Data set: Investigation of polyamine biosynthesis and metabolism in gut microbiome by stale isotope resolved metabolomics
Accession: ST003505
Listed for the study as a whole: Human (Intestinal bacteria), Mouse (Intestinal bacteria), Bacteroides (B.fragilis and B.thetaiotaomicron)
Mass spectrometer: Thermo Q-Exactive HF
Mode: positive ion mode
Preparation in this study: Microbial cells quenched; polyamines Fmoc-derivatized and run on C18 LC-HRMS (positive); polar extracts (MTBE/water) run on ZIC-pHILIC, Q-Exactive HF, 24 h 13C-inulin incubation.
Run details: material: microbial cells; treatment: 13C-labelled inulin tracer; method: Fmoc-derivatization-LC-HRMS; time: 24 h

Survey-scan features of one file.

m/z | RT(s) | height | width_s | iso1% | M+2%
116.972 | 992 | 2.4e6 | 12 | - | -
143.959 | 992 | 1.3e6 | 11 | - | -
184.985 | 992 | 1.2e6 | 11 | - | -
119.957 | 992 | 7.9e5 | 9 | - | -
144.957 | 992 | 6.9e5 | 12 | - | -
121.101 | 992 | 5.0e5 | 10 | - | -
111.519 | 993 | 1.7e6 | 9 | 15 | -
118.967 | 993 | 1.1e6 | 11 | - | -
82.538 | 993 | 1.0e6 | 6 | - | -
100.957 | 993 | 7.5e5 | 11 | - | -
140.975 | 993 | 7.3e5 | 11 | - | -
229.957 | 993 | 6.3e5 | 13 | - | -
145.954 | 993 | 6.2e5 | 8 | - | -
161.969 | 993 | 5.7e5 | 8 | - | -
130.199 | 993 | 1.2e6 | 2 | - | -
254.968 | 993 | 7.8e5 | 14 | - | -
130.171 | 993 | 6.0e5 | 2 | - | -
89.060 | 993 | 2.2e6 | 5 | - | -
88.005 | 993 | 1.6e6 | 9 | - | -
79.055 | 993 | 1.2e6 | 9 | - | -
90.507 | 993 | 5.8e5 | 2 | - | -
109.019 | 993 | 5.3e5 | 11 | - | -
252.972 | 994 | 2.0e6 | 15 | - | -
88.504 | 994 | 8.2e5 | 7 | - | -
130.198 | 994 | 1.1e6 | 2 | - | -
114.956 | 994 | 6.5e5 | 11 | - | -
98.008 | 994 | 5.6e5 | 8 | - | -
104.050 | 994 | 1.7e6 | 4 | - | -
130.119 | 994 | 1.2e6 | 2 | - | -
91.039 | 994 | 1.2e6 | 10 | - | -
80.050 | 995 | 1.8e6 | 9 | - | -
247.166 | 995 | 1.0e6 | 76 | - | -
130.120 | 995 | 1.0e6 | 2 | - | -
253.970 | 995 | 5.4e5 | 14 | - | -
131.156 | 996 | 1.8e6 | 2 | - | -
157.988 | 996 | 7.1e5 | 10 | - | -
102.092 | 996 | 7.1e5 | 37 | - | -
125.986 | 997 | 8.5e5 | 12 | - | -
98.014 | 997 | 1.9e6 | 12 | - | -
112.967 | 997 | 1.4e6 | 13 | - | -
99.531 | 997 | 1.0e6 | 1 | - | -
79.018 | 997 | 5.2e5 | 3 | - | -
81.070 | 998 | 1.8e6 | 4 | - | -
101.096 | 998 | 1.2e6 | 12 | - | -
88.076 | 998 | 5.9e5 | 21 | - | -
89.060 | 1000 | 2.5e6 | 7 | - | -
130.199 | 1000 | 1.1e6 | 4 | - | -
211.984 | 1000 | 9.0e5 | 21 | - | -
136.021 | 1000 | 1.7e6 | 17 | - | -
84.960 | 1000 | 6.7e5 | 13 | - | -
81.070 | 1001 | 2.0e6 | 4 | - | -
89.060 | 1001 | 2.3e6 | 2 | - | -
229.994 | 1002 | 5.1e5 | 11 | - | -
140.951 | 1002 | 1.1e6 | 32 | - | -
89.060 | 1003 | 2.7e6 | 1 | - | -
114.091 | 1003 | 3.0e6 | 11 | - | -
193.973 | 1003 | 5.7e5 | 11 | - | -
199.180 | 1003 | 5.3e5 | 208 | - | -
88.113 | 1003 | 3.0e6 | 7 | - | -
108.518 | 1003 | 1.3e6 | 1 | - | -
87.045 | 1004 | 6.2e5 | 58 | - | -
89.060 | 1004 | 2.9e6 | 3 | - | -
102.013 | 1004 | 6.4e5 | 3 | - | -
136.021 | 1005 | 1.9e6 | 11 | - | -
80.050 | 1005 | 1.4e6 | 11 | - | -
118.065 | 1005 | 1.0e6 | 23 | 12 | -
235.000 | 1005 | 5.5e5 | 15 | - | -
114.091 | 1005 | 3.0e6 | 5 | - | -
224.128 | 1005 | 9.9e5 | 45 | - | -
81.070 | 1005 | 2.1e6 | 3 | - | -
171.149 | 1006 | 3.2e6 | 218 | 12 | -
91.039 | 1006 | 1.4e6 | 10 | - | -
130.154 | 1006 | 3.1e6 | 11 | - | -
120.024 | 1007 | 1.4e6 | 1 | - | -
104.050 | 1007 | 2.6e6 | 2 | 9 | -
91.039 | 1007 | 1.5e6 | 2 | - | -
79.055 | 1007 | 1.8e6 | 9 | - | -
139.112 | 1007 | 1.5e6 | 28 | - | -
130.199 | 1008 | 1.1e6 | 4 | - | -
116.053 | 1009 | 1.7e6 | 24 | - | -
91.039 | 1009 | 1.6e6 | 8 | - | -
99.513 | 1009 | 2.4e6 | 3 | - | -
295.287 | 1009 | 8.8e5 | 7 | - | -
90.526 | 1009 | 6.6e5 | 2 | - | -
81.070 | 1009 | 2.1e6 | 1 | - | -
120.024 | 1009 | 2.0e6 | 3 | - | -
150.027 | 1010 | 1.1e6 | 124 | - | -
88.113 | 1010 | 2.7e6 | 10 | - | -
114.091 | 1010 | 2.9e6 | 4 | - | -
81.070 | 1011 | 2.0e6 | 2 | - | -
101.096 | 1011 | 1.4e6 | 13 | - | -
104.050 | 1012 | 2.9e6 | 3 | - | -
355.128 | 1012 | 6.8e5 | 2 | - | -
81.070 | 1013 | 2.0e6 | 2 | - | -
85.065 | 1013 | 9.4e5 | 34 | 6 | -
153.127 | 1013 | 3.1e6 | 29 | - | -
280.162 | 1013 | 7.4e5 | 213 | - | -
104.050 | 1014 | 3.1e6 | 3 | - | -
89.060 | 1014 | 3.1e6 | 5 | - | -
81.070 | 1014 | 2.3e6 | 2 | - | -
